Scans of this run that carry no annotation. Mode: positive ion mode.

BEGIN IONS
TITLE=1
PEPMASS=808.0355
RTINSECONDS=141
487.280 22
546.354 100
808.032 23
END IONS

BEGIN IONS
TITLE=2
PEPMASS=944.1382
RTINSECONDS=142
104.108 7
487.270 2
487.293 10
546.359 22
546.395 4
562.308 3
816.021 26
901.445 1
901.482 7
941.120 2
944.138 100
END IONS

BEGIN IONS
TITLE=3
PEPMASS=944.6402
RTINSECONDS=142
104.108 3
104.120 1
105.111 1
487.272 12
487.290 5
488.279 2
530.385 2
546.349 18
546.367 17
547.353 12
547.374 2
562.327 2
816.503 15
816.553 1
840.513 2
840.554 3
901.441 2
901.454 4
944.640 100
END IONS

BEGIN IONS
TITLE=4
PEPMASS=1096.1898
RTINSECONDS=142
104.108 3
487.279 8
546.358 32
547.357 17
982.575 3
1069.721 13
1070.691 2
1070.727 3
1086.681 2
1096.197 100
END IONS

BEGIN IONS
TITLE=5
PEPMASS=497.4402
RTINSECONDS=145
89.061 17
133.085 25
134.090 8
177.112 13
184.073 8
185.077 4
239.149 7
240.146 5
283.175 100
284.178 90
479.323 8
480.401 57
END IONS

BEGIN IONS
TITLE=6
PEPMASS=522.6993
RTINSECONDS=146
86.096 12
104.106 17
125.005 17
184.074 100
339.285 10
459.223 16
459.246 12
491.773 6
491.790 12
492.298 8
501.303 12
504.332 12
504.369 48
504.416 42
505.405 8
505.429 25
506.375 4
END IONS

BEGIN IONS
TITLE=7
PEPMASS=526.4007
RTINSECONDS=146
104.108 23
105.110 9
125.000 5
184.073 100
185.077 45
186.077 32
343.313 5
508.368 87
524.708 4
END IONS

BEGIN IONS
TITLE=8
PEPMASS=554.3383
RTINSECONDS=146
59.063 7
104.104 10
184.078 9
277.208 4
301.138 8
371.106 22
377.099 13
487.277 5
496.323 49
496.351 62
519.394 5
537.202 60
537.414 21
546.364 84
554.341 100
END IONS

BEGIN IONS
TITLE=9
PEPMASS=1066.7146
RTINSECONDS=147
487.269 1
524.373 1
525.397 1
546.354 26
547.339 1
547.361 2
548.365 3
563.322 2
805.043 3
1063.277 1
1066.716 100
END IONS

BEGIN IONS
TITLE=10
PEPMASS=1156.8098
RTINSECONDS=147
524.360 3
524.385 2
546.353 13
562.325 52
563.334 4
564.319 3
1156.814 100
END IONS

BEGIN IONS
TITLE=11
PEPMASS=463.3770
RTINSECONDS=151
286.243 2
403.218 40
419.308 2
427.358 8
428.310 8
463.376 100
END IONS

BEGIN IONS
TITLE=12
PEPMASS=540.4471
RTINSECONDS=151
89.061 3
133.083 4
177.113 2
197.235 1
221.140 2
239.139 1
283.181 1
285.276 2
327.204 20
400.977 1
469.406 3
480.208 1
482.325 1
487.405 2
487.431 2
505.430 10
523.424 21
540.447 100
END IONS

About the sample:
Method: positive mode QTOF lipidomics
Run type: pooled QC
Study: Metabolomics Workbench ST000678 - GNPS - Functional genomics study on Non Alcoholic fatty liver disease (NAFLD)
